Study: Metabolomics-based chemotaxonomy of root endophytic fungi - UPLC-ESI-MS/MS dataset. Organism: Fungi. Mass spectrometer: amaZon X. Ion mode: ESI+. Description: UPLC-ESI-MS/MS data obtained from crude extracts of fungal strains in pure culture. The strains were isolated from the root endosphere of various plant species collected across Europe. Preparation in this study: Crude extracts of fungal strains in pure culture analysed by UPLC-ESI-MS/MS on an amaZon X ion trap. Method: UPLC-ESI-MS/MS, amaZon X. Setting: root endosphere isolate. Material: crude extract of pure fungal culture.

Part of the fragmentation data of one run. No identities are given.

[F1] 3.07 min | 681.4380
| m/z | rel. int. |
|---|---|
| 267.7411 | 17 |
| 351.9205 | 100 |
| 352.0967 | 12 |
| 353.0377 | 22 |
| 353.9591 | 9 |
| 355.8652 | 4 |
| 424.9592 | 5 |
| 451.0219 | 4 |
| 471.9586 | 4 |
| 491.0527 | 8 |
| 495.3379 | 4 |
| 499.8335 | 4 |
| 525.7068 | 7 |
| 525.9620 | 11 |
| 542.0830 | 3 |
| 580.0533 | 9 |
| 589.1471 | 6 |
| 603.8655 | 16 |
| 634.9585 | 4 |
| 661.9590 | 12 |
| 663.0539 | 9 |
| 664.0844 | 12 |

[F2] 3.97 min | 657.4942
| m/z | rel. int. |
|---|---|
| 322.8658 | 1 |
| 351.8998 | 3 |
| 485.9712 | 10 |
| 486.9936 | 6 |
| 488.0677 | 3 |
| 504.0132 | 9 |
| 504.9280 | 2 |
| 505.3877 | 2 |
| 506.0133 | 1 |
| 506.7093 | 1 |
| 593.8665 | 1 |
| 621.1246 | 14 |
| 622.0081 | 5 |
| 622.2791 | 2 |
| 623.1599 | 2 |
| 638.1675 | 1 |
| 639.1188 | 100 |
| 639.4084 | 6 |
| 640.0988 | 41 |
| 640.3043 | 6 |
| 641.1868 | 7 |

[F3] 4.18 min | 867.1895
| m/z | rel. int. |
|---|---|
| 378.1155 | 1 |
| 396.0559 | 2 |
| 412.0672 | 2 |
| 413.1574 | 1 |
| 414.0926 | 2 |
| 414.4011 | 1 |
| 704.3966 | 3 |
| 705.3731 | 3 |
| 720.3057 | 5 |
| 721.3408 | 7 |
| 721.4676 | 2 |
| 722.3621 | 16 |
| 723.3275 | 2 |
| 848.2576 | 1 |
| 850.4858 | 100 |
| 850.6843 | 8 |
| 851.4359 | 38 |
| 851.5796 | 7 |

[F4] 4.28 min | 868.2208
| m/z | rel. int. |
|---|---|
| 396.1433 | 3 |
| 414.0954 | 2 |
| 671.1215 | 1 |
| 704.4095 | 2 |
| 722.4075 | 3 |
| 723.4389 | 2 |
| 850.4681 | 100 |
| 850.6785 | 9 |
| 851.4572 | 52 |
| 851.6837 | 4 |
| 852.4351 | 15 |
| 866.4504 | 11 |

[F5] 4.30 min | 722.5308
| m/z | rel. int. |
|---|---|
| 326.8030 | 10 |
| 411.8042 | 14 |
| 442.0226 | 10 |
| 480.9280 | 11 |
| 540.1198 | 12 |
| 541.8656 | 15 |
| 558.2782 | 18 |
| 559.3655 | 15 |
| 575.3278 | 9 |
| 576.3213 | 21 |
| 601.6783 | 10 |
| 624.0529 | 10 |
| 656.2409 | 11 |
| 675.8608 | 24 |
| 688.0853 | 15 |
| 703.0476 | 9 |
| 704.4139 | 100 |
| 704.9473 | 12 |
| 705.2653 | 41 |
| 705.5797 | 11 |
| 706.4429 | 12 |
| 720.3657 | 13 |

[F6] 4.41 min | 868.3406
| m/z | rel. int. |
|---|---|
| 395.9807 | 2 |
| 397.1686 | 2 |
| 414.1879 | 7 |
| 475.0235 | 2 |
| 558.9605 | 2 |
| 704.5493 | 2 |
| 705.3930 | 2 |
| 706.4463 | 2 |
| 720.3577 | 7 |
| 721.3140 | 7 |
| 722.3234 | 17 |
| 723.3320 | 5 |
| 723.5054 | 3 |
| 786.2717 | 2 |
| 808.0239 | 2 |
| 837.0257 | 2 |
| 849.1475 | 2 |
| 850.4241 | 32 |
| 851.4967 | 6 |
| 852.5245 | 4 |
| 866.4498 | 100 |
| 866.6561 | 7 |

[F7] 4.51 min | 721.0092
| m/z | rel. int. |
|---|---|
| 300.7720 | 4 |
| 380.0741 | 9 |
| 381.1417 | 4 |
| 394.0912 | 14 |
| 395.0525 | 8 |
| 396.1836 | 3 |
| 412.1289 | 31 |
| 412.2536 | 4 |
| 413.0603 | 15 |
| 414.0877 | 18 |
| 414.2203 | 4 |
| 548.0403 | 4 |
| 574.2594 | 100 |
| 574.4342 | 8 |
| 575.2134 | 41 |
| 575.3978 | 8 |
| 576.2610 | 59 |
| 576.4884 | 7 |
| 577.2892 | 20 |
| 702.8690 | 4 |
| 704.3702 | 71 |
| 705.3467 | 31 |

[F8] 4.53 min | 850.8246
| m/z | rel. int. |
|---|---|
| 365.1753 | 7 |
| 379.2041 | 8 |
| 383.8969 | 6 |
| 396.1089 | 33 |
| 397.0972 | 16 |
| 398.2139 | 16 |
| 399.3214 | 7 |
| 596.5531 | 6 |
| 622.4095 | 8 |
| 669.1469 | 6 |
| 696.1781 | 6 |
| 702.2405 | 5 |
| 704.4200 | 64 |
| 705.4334 | 74 |
| 706.3737 | 100 |
| 706.6273 | 7 |
| 707.0535 | 5 |
| 707.3877 | 31 |
| 820.0843 | 9 |
| 831.4224 | 8 |
| 832.2160 | 6 |
| 833.1935 | 5 |

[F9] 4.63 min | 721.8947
| m/z | rel. int. |
|---|---|
| 224.9223 | 2 |
| 379.3035 | 2 |
| 380.1618 | 3 |
| 382.0790 | 2 |
| 396.1418 | 2 |
| 397.1394 | 4 |
| 398.0968 | 5 |
| 414.1265 | 28 |
| 415.0389 | 16 |
| 532.1608 | 2 |
| 574.2104 | 6 |
| 575.3547 | 3 |
| 576.2645 | 100 |
| 576.5756 | 6 |
| 577.2743 | 29 |
| 578.2842 | 6 |
| 659.0220 | 2 |
| 703.3199 | 2 |
| 704.3371 | 5 |
| 704.5709 | 4 |
| 705.3995 | 5 |
| 720.3129 | 15 |

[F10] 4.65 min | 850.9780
| m/z | rel. int. |
|---|---|
| 379.1161 | 11 |
| 396.0299 | 16 |
| 398.2314 | 14 |
| 405.1154 | 9 |
| 438.9051 | 10 |
| 449.0546 | 9 |
| 555.9335 | 8 |
| 560.1467 | 12 |
| 565.9296 | 10 |
| 620.1486 | 11 |
| 635.0223 | 9 |
| 704.3013 | 15 |
| 704.4766 | 14 |
| 705.2917 | 14 |
| 706.3936 | 100 |
| 706.6499 | 15 |
| 707.4205 | 37 |
| 718.3058 | 12 |
| 754.2745 | 12 |
| 820.0845 | 11 |
| 831.4649 | 11 |
| 849.2445 | 29 |

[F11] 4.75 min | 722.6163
| m/z | rel. int. |
|---|---|
| 378.0910 | 50 |
| 379.0416 | 19 |
| 380.1355 | 8 |
| 396.0387 | 15 |
| 398.0600 | 9 |
| 414.1000 | 33 |
| 415.2097 | 25 |
| 506.9905 | 11 |
| 556.2096 | 8 |
| 559.2067 | 15 |
| 576.2618 | 100 |
| 577.3396 | 35 |
| 578.1963 | 20 |
| 579.3108 | 13 |
| 592.1156 | 13 |
| 678.0848 | 11 |
| 679.1478 | 7 |
| 703.0244 | 7 |
| 703.3058 | 14 |
| 704.4188 | 92 |
| 705.3283 | 22 |
| 716.8576 | 7 |

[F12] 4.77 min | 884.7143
| m/z | rel. int. |
|---|---|
| 252.9069 | 4 |
| 260.1194 | 5 |
| 396.0792 | 5 |
| 412.1761 | 6 |
| 414.1237 | 11 |
| 415.1299 | 6 |
| 430.1472 | 7 |
| 431.0706 | 6 |
| 464.9988 | 11 |
| 493.0534 | 4 |
| 543.9993 | 4 |
| 645.9475 | 4 |
| 701.2126 | 5 |
| 704.3067 | 5 |
| 722.3717 | 17 |
| 738.3270 | 11 |
| 739.4409 | 9 |
| 866.4572 | 100 |
| 867.4329 | 40 |
| 867.6118 | 14 |
| 868.5231 | 8 |
| 869.3237 | 5 |

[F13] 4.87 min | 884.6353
| m/z | rel. int. |
|---|---|
| 380.1365 | 31 |
| 396.0881 | 27 |
| 397.8662 | 23 |
| 430.0642 | 29 |
| 576.2856 | 24 |
| 613.1782 | 23 |
| 704.2756 | 21 |
| 736.3654 | 17 |
| 738.0944 | 17 |
| 738.3591 | 87 |
| 739.4166 | 25 |
| 740.2804 | 16 |
| 740.4511 | 15 |
| 820.2410 | 18 |
| 848.3350 | 16 |
| 851.3581 | 45 |
| 852.5248 | 18 |
| 866.3945 | 100 |
| 866.6138 | 56 |
| 867.2513 | 29 |
| 867.5137 | 89 |
| 882.6673 | 37 |

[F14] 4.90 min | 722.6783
| m/z | rel. int. |
|---|---|
| 396.0531 | 15 |
| 398.0241 | 18 |
| 410.9602 | 18 |
| 414.1237 | 22 |
| 415.0060 | 33 |
| 415.3590 | 16 |
| 434.0533 | 16 |
| 435.7313 | 19 |
| 484.8034 | 22 |
| 514.1160 | 22 |
| 522.0218 | 14 |
| 536.9282 | 22 |
| 560.3215 | 25 |
| 576.2509 | 55 |
| 577.3358 | 58 |
| 578.3853 | 27 |
| 591.1470 | 24 |
| 665.2094 | 14 |
| 685.8029 | 18 |
| 704.3334 | 100 |
| 704.5587 | 30 |
| 706.5534 | 27 |

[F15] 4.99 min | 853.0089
| m/z | rel. int. |
|---|---|
| 380.3020 | 2 |
| 398.1716 | 28 |
| 399.1808 | 10 |
| 400.1422 | 2 |
| 560.3059 | 2 |
| 561.4480 | 2 |
| 706.4689 | 100 |
| 706.6811 | 7 |
| 707.4398 | 66 |
| 707.7461 | 1 |
| 708.3730 | 18 |
| 708.5720 | 2 |
| 709.4206 | 5 |

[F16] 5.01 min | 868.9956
| m/z | rel. int. |
|---|---|
| 366.1784 | 3 |
| 380.0428 | 3 |
| 383.1469 | 3 |
| 396.0844 | 3 |
| 398.1505 | 52 |
| 399.1602 | 41 |
| 400.2406 | 3 |
| 562.3968 | 4 |
| 706.4426 | 90 |
| 707.3838 | 60 |
| 707.7313 | 5 |
| 708.4299 | 7 |
| 708.6169 | 4 |
| 722.4131 | 100 |
| 722.7152 | 5 |
| 723.3839 | 55 |
| 724.3494 | 23 |
| 725.4653 | 4 |
| 850.3556 | 4 |
| 851.4652 | 3 |

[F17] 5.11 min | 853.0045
| m/z | rel. int. |
|---|---|
| 380.1363 | 4 |
| 381.1627 | 3 |
| 398.1840 | 25 |
| 399.1786 | 11 |
| 400.1445 | 2 |
| 560.2892 | 2 |
| 561.2852 | 1 |
| 706.4847 | 100 |
| 707.3846 | 80 |
| 707.6130 | 3 |
| 708.4301 | 24 |
| 709.3839 | 3 |
| 850.4319 | 2 |
| 850.6595 | 1 |

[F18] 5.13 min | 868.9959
| m/z | rel. int. |
|---|---|
| 380.2297 | 9 |
| 381.1739 | 2 |
| 398.1789 | 30 |
| 399.1853 | 13 |
| 510.2390 | 3 |
| 560.3596 | 4 |
| 561.3102 | 6 |
| 706.4257 | 100 |
| 707.4236 | 74 |
| 707.7673 | 3 |
| 708.3814 | 18 |
| 708.5859 | 7 |
| 709.3547 | 4 |
| 709.5587 | 4 |
| 722.4467 | 98 |
| 723.4250 | 78 |
| 723.6861 | 5 |
| 724.3879 | 28 |
| 724.6165 | 2 |
| 725.4818 | 6 |
| 866.5308 | 4 |

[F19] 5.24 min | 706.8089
| m/z | rel. int. |
|---|---|
| 366.1538 | 2 |
| 367.1770 | 1 |
| 380.1474 | 3 |
| 381.0389 | 1 |
| 398.1292 | 24 |
| 398.2942 | 4 |
| 399.1558 | 10 |
| 400.1296 | 3 |
| 560.2856 | 100 |
| 561.2477 | 33 |
| 561.4939 | 4 |
| 562.2201 | 8 |
| 562.4882 | 3 |
| 589.3030 | 1 |
| 689.3971 | 1 |
| 705.2879 | 1 |

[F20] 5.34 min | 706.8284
| m/z | rel. int. |
|---|---|
| 366.1855 | 3 |
| 367.1341 | 1 |
| 372.9932 | 1 |
| 380.1203 | 6 |
| 381.1158 | 2 |
| 398.1729 | 33 |
| 399.1403 | 8 |
| 400.1917 | 3 |
| 542.9030 | 1 |
| 560.2612 | 100 |
| 561.2774 | 34 |
| 562.2841 | 6 |
| 576.9998 | 1 |
| 644.7743 | 1 |
| 645.1941 | 2 |
| 690.2812 | 1 |
| 704.3809 | 2 |

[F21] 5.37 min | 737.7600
| m/z | rel. int. |
|---|---|
| 320.0533 | 24 |
| 361.9907 | 15 |
| 365.8993 | 15 |
| 392.9904 | 19 |
| 411.0222 | 20 |
| 428.8348 | 15 |
| 429.1409 | 19 |
| 431.0534 | 14 |
| 478.1157 | 17 |
| 479.9071 | 29 |
| 499.6808 | 27 |
| 543.9283 | 15 |
| 590.3971 | 23 |
| 591.3656 | 15 |
| 604.3341 | 17 |
| 706.0228 | 18 |
| 708.2433 | 19 |
| 718.4243 | 51 |
| 719.2661 | 100 |
| 719.4771 | 48 |
| 720.3237 | 88 |
| 721.3088 | 24 |

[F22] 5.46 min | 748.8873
| m/z | rel. int. |
|---|---|
| 380.1748 | 7 |
| 398.1672 | 38 |
| 399.0790 | 11 |
| 426.1182 | 16 |
| 427.1083 | 7 |
| 542.2806 | 8 |
| 560.2751 | 50 |
| 561.2069 | 20 |
| 562.2770 | 8 |
| 567.1470 | 5 |
| 588.2655 | 100 |
| 588.5373 | 8 |
| 589.3416 | 51 |
| 590.3137 | 13 |
| 591.3763 | 5 |
| 602.2820 | 29 |
| 603.3228 | 11 |
| 619.3104 | 7 |
| 687.4232 | 11 |
| 688.3532 | 69 |
| 689.3485 | 33 |
| 690.4064 | 10 |

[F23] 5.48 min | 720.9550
| m/z | rel. int. |
|---|---|
| 250.8657 | 3 |
| 327.0843 | 4 |
| 339.0220 | 3 |
| 394.1935 | 7 |
| 412.2044 | 33 |
| 413.1861 | 11 |
| 441.2342 | 2 |
| 541.1788 | 3 |
| 546.0530 | 2 |
| 568.1473 | 2 |
| 574.2971 | 100 |
| 575.2968 | 45 |
| 576.2482 | 7 |
| 576.4212 | 6 |
| 588.2719 | 4 |
| 676.4594 | 4 |
| 690.1803 | 4 |
| 690.4622 | 3 |
| 691.1696 | 3 |
| 701.1996 | 3 |
| 703.0253 | 3 |
| 705.2564 | 2 |

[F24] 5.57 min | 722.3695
| m/z | rel. int. |
|---|---|
| 204.0919 | 10 |
| 379.1156 | 3 |
| 380.1584 | 10 |
| 396.1199 | 4 |
| 414.1031 | 10 |
| 415.1349 | 3 |
| 558.1614 | 5 |
| 574.3075 | 7 |
| 575.2865 | 3 |
| 576.2994 | 10 |
| 634.2010 | 3 |
| 636.1782 | 3 |
| 662.2657 | 4 |
| 673.3588 | 3 |
| 676.3524 | 4 |
| 690.3584 | 76 |
| 691.3710 | 36 |
| 692.3431 | 13 |
| 704.3901 | 100 |
| 705.3796 | 53 |
| 706.4127 | 14 |
| 720.4426 | 43 |

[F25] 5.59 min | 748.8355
| m/z | rel. int. |
|---|---|
| 291.9287 | 18 |
| 317.9593 | 13 |
| 380.0345 | 16 |
| 398.1553 | 15 |
| 399.1931 | 21 |
| 426.0921 | 12 |
| 532.0531 | 12 |
| 542.2291 | 15 |
| 560.0946 | 13 |
| 560.3174 | 15 |
| 561.1931 | 13 |
| 588.3154 | 67 |
| 589.5099 | 12 |
| 590.2880 | 14 |
| 602.3090 | 100 |
| 603.2595 | 19 |
| 688.3936 | 39 |
| 689.4432 | 14 |
| 700.1786 | 10 |
| 706.1825 | 11 |
| 732.3720 | 41 |
| 733.4565 | 10 |

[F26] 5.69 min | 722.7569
| m/z | rel. int. |
|---|---|
| 350.1177 | 14 |
| 381.2294 | 16 |
| 396.0985 | 11 |
| 411.0215 | 9 |
| 436.1153 | 12 |
| 460.9906 | 10 |
| 505.9979 | 18 |
| 561.1781 | 14 |
| 576.2725 | 11 |
| 579.0760 | 11 |
| 579.2134 | 9 |
| 591.8657 | 19 |
| 623.1163 | 10 |
| 676.3599 | 10 |
| 690.3236 | 44 |
| 691.2405 | 11 |
| 703.0812 | 10 |
| 704.0759 | 18 |
| 704.4291 | 49 |
| 705.0815 | 20 |
| 705.3704 | 100 |
| 706.3981 | 55 |

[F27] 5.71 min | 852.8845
| m/z | rel. int. |
|---|---|
| 364.1781 | 1 |
| 381.2775 | 2 |
| 398.1994 | 19 |
| 399.1871 | 7 |
| 560.1971 | 5 |
| 674.3362 | 2 |
| 678.2723 | 2 |
| 706.4427 | 100 |
| 707.3884 | 65 |
| 708.4145 | 22 |
| 709.4761 | 4 |
| 722.0847 | 1 |
| 775.1662 | 2 |
| 788.2280 | 2 |
| 793.5222 | 1 |
| 794.3030 | 2 |
| 819.2414 | 1 |
| 831.8094 | 1 |
| 833.8354 | 1 |
| 834.3694 | 1 |
| 835.2592 | 2 |
| 836.1644 | 2 |

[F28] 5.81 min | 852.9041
| m/z | rel. int. |
|---|---|
| 398.1252 | 33 |
| 399.1977 | 14 |
| 410.8032 | 4 |
| 452.8672 | 3 |
| 535.2404 | 4 |
| 560.2806 | 3 |
| 561.2516 | 3 |
| 672.2106 | 3 |
| 673.2407 | 6 |
| 692.1577 | 3 |
| 692.4499 | 3 |
| 706.3939 | 100 |
| 707.3838 | 84 |
| 707.5492 | 14 |
| 708.4521 | 28 |
| 770.4946 | 3 |
| 778.2423 | 4 |
| 791.0870 | 4 |
| 804.2318 | 3 |
| 833.2778 | 3 |
| 836.3569 | 3 |
| 851.3994 | 3 |

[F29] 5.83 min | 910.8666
| m/z | rel. int. |
|---|---|
| 375.8380 | 6 |
| 384.2407 | 9 |
| 492.8660 | 19 |
| 549.0542 | 15 |
| 722.9022 | 7 |
| 725.4958 | 7 |
| 730.4908 | 10 |
| 746.3668 | 6 |
| 748.3639 | 32 |
| 749.2596 | 27 |
| 750.3413 | 8 |
| 764.3746 | 31 |
| 765.4129 | 100 |
| 766.3552 | 32 |
| 766.5471 | 10 |
| 767.3040 | 10 |
| 807.0530 | 6 |
| 848.1773 | 7 |
| 851.5282 | 27 |
| 874.3477 | 18 |
| 892.4830 | 24 |
| 894.4822 | 11 |

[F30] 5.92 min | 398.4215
| m/z | rel. int. |
|---|---|
| 126.1645 | 49 |
| 128.9610 | 28 |
| 131.0218 | 20 |
| 133.0992 | 19 |
| 141.0379 | 19 |
| 144.8667 | 24 |
| 145.0534 | 21 |
| 146.9644 | 35 |
| 157.0209 | 54 |
| 158.8867 | 18 |
| 172.9817 | 20 |
| 175.0519 | 20 |
| 185.0527 | 30 |
| 198.0218 | 25 |
| 204.0217 | 26 |
| 211.0479 | 51 |
| 225.0101 | 24 |
| 253.0398 | 100 |
| 255.0531 | 20 |
| 327.1628 | 90 |
| 339.0532 | 25 |
| 380.1388 | 27 |
